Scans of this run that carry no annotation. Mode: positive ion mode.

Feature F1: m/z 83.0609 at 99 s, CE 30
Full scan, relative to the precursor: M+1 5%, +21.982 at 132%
55.0549 / 1 | 56.0502 / 4 | 83.0610 / 100

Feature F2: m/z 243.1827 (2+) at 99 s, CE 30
57.0706 / 10 | 62.0607 / 8 | 81.0705 / 5 | 85.0654 / 13 | 102.0918 / 46 | 123.1170 / 23 |
164.6096 / 10 | 173.1229 / 10 | 193.1385 / 100 | 193.6402 / 12 | 202.1074 / 34 | 215.1516 / 6 |
243.1828 / 15 | 302.1960 / 17 | 324.2166 / 11 | 345.2381 / 37 | 346.2415 / 4

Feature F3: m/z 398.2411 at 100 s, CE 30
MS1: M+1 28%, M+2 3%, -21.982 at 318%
398.2413 / 100 | 398.4349 / 1

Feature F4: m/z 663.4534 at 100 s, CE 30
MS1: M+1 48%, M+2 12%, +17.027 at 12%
383.1404 / 8 | 439.2031 / 43 | 495.2657 / 100 | 551.3282 / 14

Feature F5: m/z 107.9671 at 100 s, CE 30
80.0500 / 4 | 81.0453 / 100 | 93.0578 / 6

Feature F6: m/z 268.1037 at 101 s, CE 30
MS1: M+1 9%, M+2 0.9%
136.0619 / 100

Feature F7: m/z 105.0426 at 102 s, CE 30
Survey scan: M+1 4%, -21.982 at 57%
60.0153 / 74 | 61.0848 / 89 | 64.9543 / 75 | 88.1002 / 100 | 89.9974 / 80 | 90.9599 / 81

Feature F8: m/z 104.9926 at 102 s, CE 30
60.0815 / 65 | 79.0548 / 100 | 81.0076 / 51 | 103.0545 / 71

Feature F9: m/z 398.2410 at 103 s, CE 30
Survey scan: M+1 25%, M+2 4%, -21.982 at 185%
398.2418 / 100

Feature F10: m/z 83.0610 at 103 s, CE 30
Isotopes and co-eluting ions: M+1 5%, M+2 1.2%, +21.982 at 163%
56.0502 / 4 | 83.0611 / 100

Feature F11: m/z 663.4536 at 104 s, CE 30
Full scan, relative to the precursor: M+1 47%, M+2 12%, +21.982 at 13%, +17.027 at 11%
383.1406 / 8 | 439.2033 / 43 | 495.2660 / 100 | 551.3286 / 13

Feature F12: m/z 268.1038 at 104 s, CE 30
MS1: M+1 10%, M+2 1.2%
136.0620 / 100

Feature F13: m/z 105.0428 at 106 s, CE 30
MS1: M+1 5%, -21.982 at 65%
57.7542 / 84 | 65.2559 / 100 | 79.2767 / 94 | 87.5539 / 84

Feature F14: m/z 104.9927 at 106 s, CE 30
59.0691 / 52 | 61.0848 / 96 | 79.0549 / 100 | 93.9024 / 49

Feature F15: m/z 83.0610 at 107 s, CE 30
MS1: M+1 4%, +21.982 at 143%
56.0502 / 5 | 83.0611 / 100

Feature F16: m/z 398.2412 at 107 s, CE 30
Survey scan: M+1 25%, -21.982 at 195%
398.2416 / 100

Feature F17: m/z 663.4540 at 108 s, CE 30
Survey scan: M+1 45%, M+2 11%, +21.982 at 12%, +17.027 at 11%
383.1407 / 8 | 439.2034 / 42 | 495.2661 / 100 | 551.3286 / 15

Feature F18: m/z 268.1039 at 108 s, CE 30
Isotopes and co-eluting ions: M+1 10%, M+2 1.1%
136.0620 / 100

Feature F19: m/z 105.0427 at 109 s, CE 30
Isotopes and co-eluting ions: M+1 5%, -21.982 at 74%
64.0306 / 97 | 76.0815 / 100 | 81.8709 / 95

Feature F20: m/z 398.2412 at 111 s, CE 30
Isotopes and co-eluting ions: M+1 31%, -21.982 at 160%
398.2416 / 100

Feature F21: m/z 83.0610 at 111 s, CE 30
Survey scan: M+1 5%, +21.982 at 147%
56.0502 / 5 | 83.0610 / 100

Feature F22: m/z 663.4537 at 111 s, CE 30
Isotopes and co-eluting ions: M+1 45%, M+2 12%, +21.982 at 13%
383.1407 / 8 | 439.2034 / 43 | 495.2661 / 100 | 551.3287 / 13

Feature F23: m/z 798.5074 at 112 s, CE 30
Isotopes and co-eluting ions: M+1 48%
136.0620 / 100

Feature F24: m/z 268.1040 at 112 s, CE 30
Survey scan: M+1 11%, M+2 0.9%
136.0620 / 100

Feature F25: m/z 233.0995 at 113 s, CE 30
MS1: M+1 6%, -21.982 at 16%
127.0869 / 1 | 148.0251 / 12 | 233.0999 / 100

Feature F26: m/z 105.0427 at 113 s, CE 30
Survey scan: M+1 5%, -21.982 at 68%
67.9893 / 94 | 68.0142 / 100 | 85.8811 / 86

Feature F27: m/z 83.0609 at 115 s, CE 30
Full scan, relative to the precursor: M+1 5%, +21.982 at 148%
56.0502 / 5 | 83.0611 / 100

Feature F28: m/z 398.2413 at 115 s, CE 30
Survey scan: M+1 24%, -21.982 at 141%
398.2416 / 100

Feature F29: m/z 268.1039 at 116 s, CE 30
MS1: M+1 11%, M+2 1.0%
136.0620 / 100

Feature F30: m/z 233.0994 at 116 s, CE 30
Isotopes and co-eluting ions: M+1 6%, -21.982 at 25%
127.0867 / 1 | 148.0250 / 12 | 233.0997 / 100

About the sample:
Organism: Mus musculus
Instrument: Thermo Q Exactive HF-X Orbitrap
Study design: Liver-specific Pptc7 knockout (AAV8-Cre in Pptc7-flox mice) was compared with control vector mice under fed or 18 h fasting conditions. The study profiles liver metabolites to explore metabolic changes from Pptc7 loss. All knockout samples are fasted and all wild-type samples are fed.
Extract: acetonitrile/methanol/water 4/4/2
Method: HILIC positive mode
Treatment: fed (control)
Genotype: wild type
Material: Liver
Study: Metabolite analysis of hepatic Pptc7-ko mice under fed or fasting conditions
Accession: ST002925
